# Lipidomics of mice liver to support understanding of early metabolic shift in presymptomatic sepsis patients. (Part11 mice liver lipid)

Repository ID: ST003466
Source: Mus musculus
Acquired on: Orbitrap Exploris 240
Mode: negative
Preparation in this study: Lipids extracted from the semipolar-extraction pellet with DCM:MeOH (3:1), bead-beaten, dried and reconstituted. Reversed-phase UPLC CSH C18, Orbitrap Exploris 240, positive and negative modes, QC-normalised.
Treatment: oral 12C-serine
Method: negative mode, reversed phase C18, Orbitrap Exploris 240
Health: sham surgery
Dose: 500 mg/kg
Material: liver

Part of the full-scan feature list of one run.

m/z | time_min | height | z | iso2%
729.178 | 6.30 | 1.3e8 | 1 | 53
593.122 | 6.30 | 5.2e7 | 1 | 41
683.172 | 6.30 | 2.3e7 | 1 | 50
1368.353 | 6.30 | 1.3e6 | 1 | 80
719.149 | 6.31 | 1.6e7 | - | -
521.082 | 6.31 | 4.2e6 | 1 | 36
826.560 | 6.32 | 1.6e7 | 1 | 16
797.165 | 6.32 | 1.1e7 | 1 | -
893.155 | 6.32 | 2.1e6 | - | -
755.174 | 6.32 | 1.2e6 | 1 | 40
818.158 | 6.33 | 3.3e6 | 1 | 36
894.156 | 6.33 | 1.9e6 | 1 | 44
817.157 | 6.34 | 3.9e6 | - | -
727.108 | 6.34 | 2.0e6 | 1 | 76
894.547 | 6.34 | 1.8e6 | 1 | -
933.125 | 6.36 | 1.3e6 | 1 | 68
206.973 | 6.39 | 3.1e6 | 1 | -
712.492 | 6.39 | 2.5e6 | 1 | 12
818.066 | 6.50 | 7.5e6 | 1 | 86
828.095 | 6.50 | 5.0e6 | 1 | 46
762.507 | 6.50 | 4.3e6 | 1 | 16
810.035 | 6.50 | 3.6e6 | 1 | 45
808.036 | 6.50 | 3.2e6 | 1 | -
731.176 | 6.52 | 3.7e6 | 1 | -
736.491 | 6.52 | 1.9e6 | 1 | -
661.109 | 6.53 | 1.9e6 | 1 | 35
773.069 | 6.53 | 1.6e6 | 1 | 72
799.139 | 6.54 | 3.0e7 | 1 | 56
746.168 | 6.54 | 6.7e6 | 1 | 56
202.079 | 6.54 | 6.6e6 | - | -
755.174 | 6.54 | 2.9e6 | 1 | 45
594.147 | 6.54 | 2.8e6 | - | -
751.159 | 6.54 | 1.6e6 | 1 | 39
593.122 | 6.55 | 3.6e8 | 1 | 42
683.172 | 6.55 | 6.2e7 | 1 | 47
639.127 | 6.55 | 2.4e7 | 1 | 37
719.149 | 6.55 | 1.8e7 | 1 | 77
797.165 | 6.55 | 8.7e6 | - | -
595.057 | 6.55 | 1.3e6 | - | -
800.544 | 6.56 | 4.4e6 | 1 | 14
521.082 | 6.56 | 3.2e6 | 1 | 36
203.087 | 6.56 | 2.0e6 | - | -
798.165 | 6.58 | 5.4e6 | - | -
594.170 | 6.58 | 1.6e6 | - | -
831.093 | 6.58 | 1.6e6 | 1 | -
546.189 | 6.62 | 3.2e6 | 1 | 83
556.218 | 6.62 | 1.5e6 | 1 | 64
206.973 | 6.65 | 8.7e6 | 1 | -
591.329 | 6.65 | 3.0e6 | 1 | 6
547.322 | 6.65 | 2.3e6 | 1 | 8
221.025 | 6.68 | 1.6e6 | - | -
939.161 | 6.74 | 3.3e6 | 1 | 74
747.565 | 6.74 | 2.2e6 | 1 | 11
877.214 | 6.74 | 1.5e6 | 1 | 65
239.060 | 6.74 | 1.4e6 | - | -
817.157 | 6.76 | 5.8e6 | 1 | 64
727.107 | 6.76 | 3.0e6 | 1 | 52
850.560 | 6.79 | 8.3e7 | 1 | 16
738.507 | 6.79 | 1.9e6 | 1 | 17
893.155 | 6.82 | 1.0e7 | 1 | 71
918.547 | 6.82 | 4.3e6 | 1 | 18
980.517 | 6.82 | 2.4e6 | 1 | -
840.531 | 6.82 | 1.3e6 | 1 | 47
803.104 | 6.83 | 3.3e6 | 1 | 64
256.955 | 6.95 | 1.6e6 | - | -
876.575 | 6.99 | 1.3e7 | 1 | 17
944.563 | 6.99 | 1.5e6 | 1 | 17
210.950 | 7.00 | 1.8e6 | - | -
834.529 | 7.02 | 3.3e6 | 1 | 16
887.193 | 7.15 | 9.1e6 | 1 | 57
906.118 | 7.16 | 3.7e6 | 1 | 86
898.087 | 7.16 | 2.8e6 | 1 | 49
896.089 | 7.16 | 2.5e6 | 1 | -
916.147 | 7.16 | 2.3e6 | 1 | 58
776.544 | 7.17 | 8.9e6 | 1 | 12
817.158 | 7.22 | 1.4e6 | 1 | 66
895.550 | 7.23 | 1.3e6 | - | -
956.517 | 7.23 | 1.2e6 | 1 | 19
885.549 | 7.26 | 2.4e7 | 1 | 16
829.568 | 7.27 | 2.2e6 | - | -
826.560 | 7.29 | 6.8e7 | 1 | 14
762.508 | 7.32 | 6.5e7 | 1 | 13
894.547 | 7.34 | 2.3e6 | - | -
830.494 | 7.34 | 1.8e6 | 1 | 16
210.950 | 7.42 | 1.3e6 | - | -
869.165 | 7.47 | 4.6e6 | 1 | 99
920.562 | 7.47 | 1.5e6 | 1 | 16
896.187 | 7.47 | 1.4e6 | 1 | 66
852.575 | 7.48 | 1.9e7 | 1 | 16
903.153 | 7.48 | 1.6e6 | 1 | 86
947.181 | 7.49 | 4.2e6 | 1 | 70
856.510 | 7.49 | 1.3e6 | 1 | 16
747.517 | 7.50 | 1.6e6 | 1 | 20
743.139 | 7.52 | 1.7e8 | 1 | 58
788.523 | 7.52 | 2.3e7 | 1 | 15
833.189 | 7.52 | 1.2e7 | 1 | 75
815.178 | 7.52 | 3.6e6 | 1 | -
202.079 | 7.52 | 3.6e6 | 1 | -
810.528 | 7.52 | 3.2e6 | 1 | 17
789.144 | 7.53 | 1.0e7 | 1 | 54
817.156 | 7.54 | 9.9e6 | 1 | 71
727.108 | 7.55 | 5.4e6 | 1 | 58
803.196 | 7.56 | 9.7e6 | 1 | 59
802.560 | 7.60 | 1.3e8 | 1 | 13
757.191 | 7.62 | 1.3e6 | 1 | 50
667.141 | 7.64 | 5.6e7 | 1 | 51
595.101 | 7.64 | 2.3e7 | 1 | 40
713.146 | 7.64 | 7.9e6 | 1 | 45
593.122 | 7.64 | 1.8e6 | 1 | -
505.051 | 7.64 | 1.5e6 | 1 | 32
870.547 | 7.66 | 4.3e6 | 1 | 16
932.517 | 7.67 | 2.2e6 | 1 | 20
792.531 | 7.67 | 1.5e6 | 1 | 35
873.156 | 7.69 | 1.9e6 | 1 | 65
206.973 | 7.73 | 5.8e6 | 1 | 3
256.955 | 7.74 | 1.3e6 | 1 | 4
210.950 | 7.76 | 1.5e6 | - | -
843.167 | 7.78 | 1.3e6 | 1 | 50
896.563 | 7.80 | 1.7e6 | 1 | 17
828.575 | 7.83 | 2.2e7 | 1 | 14
743.139 | 7.84 | 7.9e6 | 1 | 59
567.088 | 7.84 | 2.5e6 | 1 | 32
893.155 | 7.84 | 1.3e6 | 1 | 71
833.189 | 7.85 | 2.5e6 | 1 | 70
879.194 | 7.85 | 1.8e6 | 1 | 71
521.082 | 7.85 | 1.4e6 | 1 | 35
738.508 | 7.86 | 4.3e7 | 1 | 12
806.495 | 7.89 | 2.8e6 | 1 | 13
868.465 | 7.90 | 1.6e6 | 1 | -
1040.122 | 7.94 | 2.6e6 | 1 | 106
1050.151 | 7.94 | 2.1e6 | 1 | 80
1032.091 | 7.96 | 1.7e6 | 1 | 60
1026.195 | 7.98 | 1.7e6 | 1 | -
1021.197 | 7.99 | 1.5e7 | 1 | 82
225.025 | 8.02 | 2.0e6 | - | -
941.205 | 8.03 | 9.7e6 | 1 | -
241.056 | 8.03 | 3.1e6 | - | -
224.027 | 8.03 | 2.5e6 | 1 | 7
977.230 | 8.03 | 2.1e6 | 1 | 80
951.234 | 8.04 | 1.2e8 | 1 | 80
313.078 | 8.04 | 4.5e7 | 1 | 13
239.060 | 8.04 | 2.9e7 | - | -
223.028 | 8.04 | 1.9e7 | - | -
943.204 | 8.04 | 1.1e7 | 1 | 42
297.047 | 8.04 | 6.1e6 | - | -
387.097 | 8.04 | 5.1e6 | 1 | 19
240.059 | 8.04 | 3.9e6 | 1 | 8
968.224 | 8.04 | 3.7e6 | 1 | 76
1019.222 | 8.04 | 2.0e6 | 1 | -
507.121 | 8.04 | 1.5e6 | 1 | 35
461.116 | 8.05 | 3.1e6 | 1 | 27
298.047 | 8.05 | 1.3e6 | - | -
202.079 | 8.06 | 3.2e6 | 1 | -
764.523 | 8.07 | 3.7e7 | 1 | 13
832.510 | 8.07 | 3.3e6 | 1 | 13
887.565 | 8.10 | 2.2e6 | 1 | 19
894.481 | 8.10 | 1.7e6 | - | -
896.186 | 8.15 | 2.1e6 | 1 | 67
743.139 | 8.16 | 1.6e8 | 1 | 59
833.189 | 8.16 | 1.5e7 | - | -
834.189 | 8.16 | 1.3e7 | 1 | 41
789.144 | 8.16 | 1.2e7 | 1 | 61
947.181 | 8.16 | 7.8e6 | 1 | 69
869.165 | 8.16 | 7.4e6 | 1 | 98
815.178 | 8.16 | 4.0e6 | 1 | 68
903.153 | 8.16 | 2.4e6 | 1 | 80
797.603 | 8.16 | 2.1e6 | 1 | 13
932.105 | 8.17 | 1.6e6 | 1 | 65
852.575 | 8.19 | 1.7e6 | 1 | -
714.508 | 8.20 | 1.8e7 | 1 | 11
521.082 | 8.21 | 2.7e6 | 1 | 30
782.495 | 8.21 | 1.4e6 | 1 | 13
828.576 | 8.22 | 2.0e7 | 1 | 15
567.088 | 8.22 | 5.6e6 | 1 | 32
896.562 | 8.23 | 1.8e6 | 1 | 14
667.141 | 8.26 | 5.5e6 | 1 | 46
746.512 | 8.28 | 1.5e6 | 1 | 15
902.113 | 8.31 | 1.4e6 | 1 | 62
840.575 | 8.42 | 1.3e6 | - | -
808.510 | 8.45 | 1.3e6 | 1 | 14
740.523 | 8.46 | 1.3e7 | 1 | 11
854.591 | 8.46 | 2.4e6 | 1 | 15
764.523 | 8.70 | 1.7e6 | 1 | -
816.576 | 8.80 | 1.4e6 | 1 | 14
722.513 | 8.95 | 2.4e6 | 1 | 12
1085.128 | 8.97 | 1.8e6 | 1 | 107
878.591 | 9.03 | 1.6e7 | 1 | 17
946.578 | 9.03 | 1.8e6 | 1 | 19
817.157 | 9.04 | 6.4e6 | 1 | 65
727.107 | 9.04 | 2.6e6 | 1 | 58
908.208 | 9.04 | 1.4e6 | 1 | 50
907.207 | 9.05 | 1.6e6 | - | -
1021.199 | 9.05 | 1.4e6 | 1 | 80
1026.160 | 9.06 | 1.2e6 | 1 | 59
752.523 | 9.08 | 1.5e6 | 1 | 13
766.539 | 9.11 | 1.4e6 | 1 | -
778.560 | 9.14 | 5.4e6 | 1 | 13
210.950 | 9.35 | 1.7e6 | - | -
256.955 | 9.35 | 1.5e6 | - | -
206.973 | 9.38 | 6.0e6 | - | -
1085.128 | 9.45 | 1.6e6 | 1 | 104
804.576 | 9.46 | 4.9e7 | 1 | 14
934.533 | 9.46 | 2.2e6 | 1 | 19
794.547 | 9.46 | 1.3e6 | 1 | 39
872.563 | 9.47 | 4.0e6 | 1 | 15
817.157 | 9.50 | 9.8e6 | 1 | 67
727.108 | 9.50 | 4.3e6 | 1 | 52
961.212 | 9.51 | 5.4e6 | 1 | 67
907.207 | 9.51 | 3.2e6 | 1 | 78
943.184 | 9.56 | 1.2e6 | 1 | 107
1021.200 | 9.57 | 1.8e6 | 1 | 70
582.510 | 9.66 | 4.6e6 | 1 | 9
650.497 | 9.67 | 1.5e6 | 1 | 9
1085.128 | 9.71 | 1.7e6 | 1 | 100
854.591 | 9.74 | 3.6e7 | 1 | -
790.539 | 9.74 | 1.5e7 | 1 | 14
922.578 | 9.74 | 2.7e6 | 1 | -
984.549 | 9.74 | 1.5e6 | 1 | 19
858.526 | 9.75 | 1.2e6 | 1 | 17
803.105 | 9.79 | 6.8e6 | 1 | 69
880.606 | 9.86 | 1.7e6 | 1 | 17
830.591 | 10.12 | 4.5e7 | 1 | 14
893.155 | 10.12 | 6.4e6 | 1 | 75
898.578 | 10.12 | 3.8e6 | 1 | 16
965.195 | 10.13 | 1.1e7 | 1 | 86
875.145 | 10.13 | 4.5e6 | 1 | 73
803.105 | 10.13 | 2.3e6 | 1 | 64
960.549 | 10.16 | 2.1e6 | 1 | -
820.563 | 10.16 | 1.3e6 | - | -
716.523 | 10.22 | 1.4e6 | - | -
856.606 | 10.23 | 1.7e6 | 1 | 15
1025.161 | 10.24 | 6.3e6 | 1 | 93
1087.127 | 10.41 | 1.2e6 | 1 | 33
743.139 | 10.42 | 1.1e7 | 1 | -
746.138 | 10.42 | 2.6e6 | - | -
817.157 | 10.43 | 2.9e6 | 1 | 59
1093.240 | 10.44 | 1.9e6 | 1 | -
907.207 | 10.44 | 1.9e6 | 1 | 77
1124.171 | 10.45 | 1.6e6 | 1 | 94
747.136 | 10.46 | 1.4e6 | - | -
745.138 | 10.47 | 6.2e6 | - | -
1018.223 | 10.47 | 5.9e6 | 1 | 40
896.496 | 10.47 | 3.0e6 | - | -
1015.224 | 10.48 | 7.2e6 | 1 | -
387.097 | 10.48 | 5.8e6 | 1 | 19
834.526 | 10.48 | 4.6e6 | 1 | 15
297.047 | 10.48 | 3.4e6 | - | -
240.059 | 10.48 | 2.4e6 | 1 | 5
1025.253 | 10.49 | 8.8e7 | 1 | 90
766.539 | 10.49 | 6.4e7 | 1 | 13
313.078 | 10.49 | 2.1e7 | 1 | 12
239.060 | 10.49 | 1.8e7 | - | -
223.028 | 10.49 | 1.6e7 | - | -
1042.242 | 10.49 | 3.7e6 | 1 | 90
202.079 | 10.49 | 2.9e6 | 1 | -
224.027 | 10.49 | 1.9e6 | 1 | 8
241.056 | 10.49 | 1.9e6 | - | -
1052.250 | 10.49 | 1.4e6 | - | -
225.025 | 10.50 | 1.6e6 | - | -
897.500 | 10.51 | 1.4e6 | - | -
1051.249 | 10.53 | 1.4e6 | - | -
964.484 | 10.53 | 1.3e6 | - | -
1017.223 | 10.54 | 8.4e6 | - | -
1095.216 | 10.58 | 1.1e7 | - | -
1097.215 | 10.58 | 9.8e6 | 1 | 34
1096.217 | 10.61 | 1.0e7 | - | -
792.554 | 10.61 | 2.5e6 | 1 | 15
1114.140 | 10.61 | 1.9e6 | 1 | 108
1106.110 | 10.61 | 1.8e6 | 1 | 62
1104.111 | 10.61 | 1.4e6 | 1 | -
742.539 | 10.93 | 7.8e6 | 1 | 13
856.607 | 10.94 | 5.1e6 | 1 | 15
206.973 | 10.95 | 3.9e6 | 1 | 2
210.950 | 10.99 | 1.4e6 | - | -
1011.200 | 12.09 | 1.2e6 | 1 | 89
1038.230 | 12.52 | 1.8e6 | 1 | 22
1035.231 | 12.53 | 4.3e6 | 1 | -
1046.125 | 12.54 | 2.8e6 | 1 | 55
1044.127 | 12.54 | 2.1e6 | 1 | -
1054.156 | 12.54 | 1.7e6 | 1 | 110
832.607 | 12.55 | 3.2e6 | 1 | 17
1037.230 | 12.56 | 3.3e6 | - | -
1011.200 | 12.75 | 2.3e6 | 1 | 97
1003.170 | 12.75 | 1.4e6 | 1 | 54
1001.172 | 12.75 | 1.3e6 | 1 | -
1081.170 | 12.76 | 2.0e6 | - | -
1079.187 | 12.76 | 1.2e6 | 1 | -
1081.170 | 13.03 | 2.2e6 | 1 | 80
1003.170 | 13.04 | 1.8e6 | 1 | 51
1028.189 | 13.04 | 1.4e6 | 1 | 87
1001.171 | 13.06 | 1.5e6 | 1 | -
1079.188 | 13.06 | 1.5e6 | 1 | -
593.122 | 13.14 | 2.4e6 | 1 | 36
1089.242 | 13.17 | 1.4e7 | 1 | -
1169.235 | 13.17 | 8.8e6 | 1 | 99
1116.266 | 13.17 | 4.3e6 | 1 | 97
1099.271 | 13.19 | 1.6e8 | 1 | 104
223.028 | 13.19 | 5.5e7 | - | -
239.060 | 13.19 | 5.1e7 | - | -
313.078 | 13.19 | 2.1e7 | 1 | 17
1091.241 | 13.19 | 1.9e7 | 1 | 47
202.079 | 13.19 | 1.0e7 | 1 | -
240.058 | 13.19 | 7.8e6 | 1 | -
224.027 | 13.19 | 7.6e6 | 1 | -
387.097 | 13.19 | 7.2e6 | 1 | 19
241.056 | 13.19 | 6.1e6 | - | -
225.025 | 13.19 | 5.8e6 | - | -
297.047 | 13.19 | 4.0e6 | 1 | 16
203.087 | 13.19 | 3.3e6 | - | -
858.622 | 13.19 | 3.1e6 | 1 | 20
1167.258 | 13.19 | 3.0e6 | 1 | -
1125.269 | 13.19 | 2.2e6 | 1 | 77
203.074 | 13.19 | 1.7e6 | - | -
744.554 | 13.19 | 1.3e6 | 1 | -
1028.160 | 13.20 | 8.4e6 | 1 | 27
1071.167 | 13.20 | 7.2e6 | 1 | 92
1115.209 | 13.20 | 4.6e6 | 1 | 88
965.195 | 13.21 | 3.7e7 | 1 | 87
1026.162 | 13.21 | 1.5e7 | - | -
875.144 | 13.21 | 1.3e7 | 1 | 78
803.105 | 13.21 | 3.3e6 | 1 | 91
893.155 | 13.21 | 2.8e6 | 1 | 85
1011.200 | 13.26 | 5.0e6 | 1 | 89
794.570 | 13.28 | 2.7e6 | 1 | 15
1003.170 | 13.29 | 3.0e6 | 1 | 43
1001.171 | 13.29 | 2.5e6 | 1 | -
1030.184 | 13.29 | 1.2e6 | - | -
206.973 | 13.30 | 1.6e6 | - | -
1230.205 | 13.36 | 1.4e6 | - | -
1085.129 | 13.38 | 1.5e6 | - | -
1025.162 | 13.39 | 2.7e7 | 1 | 96
1015.198 | 13.39 | 2.5e6 | - | -
1086.130 | 13.39 | 1.7e6 | 1 | -
1139.154 | 13.40 | 2.6e6 | 1 | -
1063.137 | 13.40 | 2.2e6 | 1 | 50
1088.153 | 13.40 | 1.4e6 | 1 | 86
1141.149 | 13.41 | 3.2e6 | 1 | 57
1061.138 | 13.41 | 1.8e6 | 1 | -
951.234 | 13.42 | 5.5e6 | 1 | 78
1011.200 | 13.45 | 8.4e6 | 1 | 89
965.195 | 13.49 | 3.7e7 | 1 | 85
875.145 | 13.49 | 1.3e7 | 1 | 70
1003.170 | 13.49 | 6.5e6 | 1 | 47
1081.178 | 13.49 | 6.2e6 | 1 | 65
1001.172 | 13.49 | 5.5e6 | 1 | -
1079.188 | 13.49 | 5.1e6 | 1 | -
1029.186 | 13.49 | 2.6e6 | 1 | 56
1024.177 | 13.49 | 1.3e6 | - | -
951.234 | 13.53 | 3.2e7 | 1 | 77
943.203 | 13.53 | 5.1e6 | 1 | 43
1019.221 | 13.53 | 4.7e6 | 1 | 72
941.205 | 13.53 | 4.6e6 | 1 | -
815.178 | 13.53 | 2.9e6 | 1 | 70
905.228 | 13.53 | 2.5e6 | 1 | 73
743.139 | 13.53 | 2.0e6 | 1 | 50
593.122 | 13.53 | 1.5e6 | 1 | 41
1109.249 | 13.57 | 2.8e6 | 1 | 79
965.195 | 13.58 | 4.3e7 | 1 | 86
875.145 | 13.58 | 1.6e7 | 1 | 74
803.105 | 13.58 | 4.5e6 | 1 | 62
893.155 | 13.58 | 2.6e6 | 1 | 80
1012.201 | 13.59 | 1.2e7 | 1 | 51
1011.200 | 13.59 | 1.2e7 | - | -
1173.290 | 13.61 | 1.6e8 | 1 | -
223.028 | 13.61 | 6.0e7 | - | -
239.060 | 13.61 | 5.4e7 | - | -
313.078 | 13.61 | 2.9e7 | 1 | 13
1165.261 | 13.61 | 1.6e7 | 1 | 49
857.675 | 13.61 | 1.2e7 | 1 | 15
1163.263 | 13.61 | 1.1e7 | 1 | -
202.079 | 13.61 | 9.5e6 | 1 | -
1243.260 | 13.61 | 7.6e6 | 1 | 90
224.027 | 13.61 | 7.4e6 | 1 | -
297.047 | 13.61 | 6.6e6 | - | -
240.058 | 13.61 | 6.2e6 | 1 | -
1191.282 | 13.61 | 5.7e6 | 1 | 67
225.025 | 13.61 | 5.6e6 | - | -
241.056 | 13.61 | 5.5e6 | - | -
1190.281 | 13.61 | 4.7e6 | - | -
1241.276 | 13.61 | 4.6e6 | 1 | -
387.097 | 13.61 | 3.2e6 | - | -
925.662 | 13.61 | 2.7e6 | 1 | 14
1199.287 | 13.61 | 2.3e6 | 1 | 98
203.087 | 13.61 | 2.3e6 | - | -
388.098 | 13.61 | 1.5e6 | - | -
203.074 | 13.61 | 1.5e6 | - | -
298.047 | 13.61 | 1.4e6 | - | -
1085.127 | 13.62 | 2.4e6 | 1 | 99
815.178 | 13.63 | 6.8e6 | - | -
743.139 | 13.63 | 6.6e6 | 1 | 59
831.659 | 13.63 | 6.4e6 | 1 | 17
816.179 | 13.63 | 6.1e6 | 1 | 39
1176.183 | 13.63 | 4.4e6 | 1 | 88
1175.180 | 13.63 | 3.1e6 | - | -
861.184 | 13.63 | 1.2e6 | 1 | 59
1115.212 | 13.64 | 1.5e7 | 1 | 102
1025.162 | 13.64 | 9.5e6 | 1 | 93
1229.205 | 13.65 | 2.1e6 | 1 | 103
1153.188 | 13.65 | 1.6e6 | 1 | 68
899.646 | 13.65 | 1.3e6 | 1 | -
